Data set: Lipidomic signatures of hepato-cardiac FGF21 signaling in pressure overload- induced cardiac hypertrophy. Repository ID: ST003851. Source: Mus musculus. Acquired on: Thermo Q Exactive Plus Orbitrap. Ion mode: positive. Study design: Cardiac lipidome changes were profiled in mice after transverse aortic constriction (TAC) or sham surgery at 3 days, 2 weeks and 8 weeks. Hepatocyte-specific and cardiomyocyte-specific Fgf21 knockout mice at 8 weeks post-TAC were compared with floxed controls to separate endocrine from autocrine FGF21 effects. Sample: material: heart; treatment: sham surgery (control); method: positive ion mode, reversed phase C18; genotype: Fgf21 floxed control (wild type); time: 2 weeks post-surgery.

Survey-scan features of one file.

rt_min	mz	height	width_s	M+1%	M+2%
9.77	329.0048	8.2e4	321	-	-
9.77	165.0908	7.7e4	27	-	-
9.78	855.6569	1.5e6	11	50	17
9.78	869.6731	1.0e6	11	57	13
9.78	791.5378	8.4e5	21	-	-
9.78	194.1173	4.1e5	37	-	-
9.78	790.5738	3.7e5	28	-	-
9.78	163.0751	2.3e5	324	-	-
9.78	855.6385	2.2e5	10	47	-
9.78	826.6060	1.9e5	9	-	-
9.78	806.5090	1.8e5	13	60	-
9.78	195.1224	1.7e5	8	-	-
9.78	631.5660	1.2e5	12	-	-
9.78	192.2629	1.2e5	7	-	-
9.78	256.2629	8.5e4	142	-	-
9.78	1062.7914	8.3e4	8	-	-
9.78	751.5484	8.0e4	11	-	-
9.78	392.2868	7.0e4	15	-	-
9.78	606.9215	6.6e4	9	-	-
9.80	764.5605	1.3e6	9	46	11
9.80	874.6323	3.4e5	13	38	-
9.80	758.6060	2.5e5	17	47	-
9.80	827.6255	1.4e5	17	-	-
9.80	567.7282	1.1e5	21	87	-
9.80	884.6930	8.9e4	5	-	-
9.80	808.6212	8.8e4	6	-	-
9.80	234.0968	8.2e4	9	-	-
9.80	227.2114	8.0e4	243	-	-
9.80	747.5644	7.6e4	5	-	-
9.82	745.5582	1.3e6	15	-	-
9.82	777.6462	3.6e5	11	53	-
9.82	1283.8178	1.3e5	7	-	-
9.82	906.6466	9.2e4	17	55	-
9.82	612.5562	8.9e4	14	-	-
9.82	556.4417	7.5e4	29	-	-
9.84	906.6690	6.8e5	18	56	18
9.84	1486.1205	1.6e5	10	106	-
9.84	668.6190	1.1e5	13	-	-
9.84	408.2587	7.2e4	24	-	-
9.84	603.5342	7.1e4	12	-	-
9.84	239.1273	7.1e4	38	-	-
9.86	194.1173	4.6e5	30	-	-
9.86	894.6671	8.6e4	12	62	-
9.86	825.4708	6.9e4	4	-	-
9.87	892.6522	2.5e5	22	52	-
9.87	540.5347	1.5e5	11	-	-
9.87	886.5706	8.1e4	17	-	-
9.89	653.5503	3.1e5	11	51	-
9.89	538.5384	2.0e5	57	-	-
9.91	881.6724	2.9e5	10	56	-
9.91	195.1225	1.7e5	18	-	-
9.91	895.6907	1.3e5	11	64	-
9.91	832.5241	7.3e4	8	-	-
9.93	823.6048	1.2e5	20	-	-
9.93	846.6592	9.9e4	12	-	-
9.96	816.5510	8.6e5	10	46	12
9.96	870.5975	5.7e5	17	55	18
9.96	617.5135	3.0e5	10	45	-
9.96	767.6042	1.6e5	12	-	-
9.96	222.1122	1.2e5	229	-	-
9.96	297.2419	7.7e4	211	-	-
9.96	776.6287	6.6e4	6	-	-
9.98	624.6399	3.5e5	68	-	-
9.98	655.4697	2.8e5	9	36	-
9.98	856.5816	2.7e5	13	-	-
9.98	676.5875	2.0e5	9	48	-
9.98	337.2730	2.0e5	10	-	-
9.98	740.5571	1.2e5	12	48	-
9.98	628.7827	1.2e5	14	-	-
9.98	366.2479	1.1e5	20	-	-
9.98	596.6088	1.0e5	51	-	-
9.98	824.5579	9.9e4	17	73	-
9.98	838.5341	8.4e4	9	-	-
9.98	870.5771	7.4e4	8	-	-
9.98	629.4512	6.6e4	16	-	-
10.00	796.6212	1.0e6	22	48	12
10.00	639.4957	9.0e5	7	38	9
10.00	662.5717	5.4e5	9	52	10
10.00	718.6345	1.1e5	7	-	-
10.00	812.5191	1.0e5	15	62	-
10.00	599.5034	9.9e4	10	-	-
10.00	661.5511	9.5e4	7	-	-
10.00	806.6357	9.4e4	15	-	-
10.00	334.2215	9.4e4	43	-	-
10.01	638.6556	2.2e5	50	47	-
10.01	582.5929	1.4e5	23	37	-
10.01	942.6696	6.8e4	13	101	-
10.03	842.6036	3.3e5	11	53	-
10.03	812.6587	1.9e5	8	50	-
10.03	857.5851	1.4e5	15	-	-
10.03	707.4922	1.0e5	26	-	-
10.03	225.2088	8.3e4	12	-	-
10.03	434.2743	7.3e4	33	-	-
10.03	420.2949	6.6e4	31	-	-
10.05	828.5513	2.4e5	11	49	-
10.05	814.5361	1.2e5	17	55	-
10.05	629.1170	1.0e5	20	-	-
10.05	448.2899	8.6e4	43	-	-
10.06	162.0759	1.8e5	232	-	-
10.06	625.6436	1.6e5	48	-	-
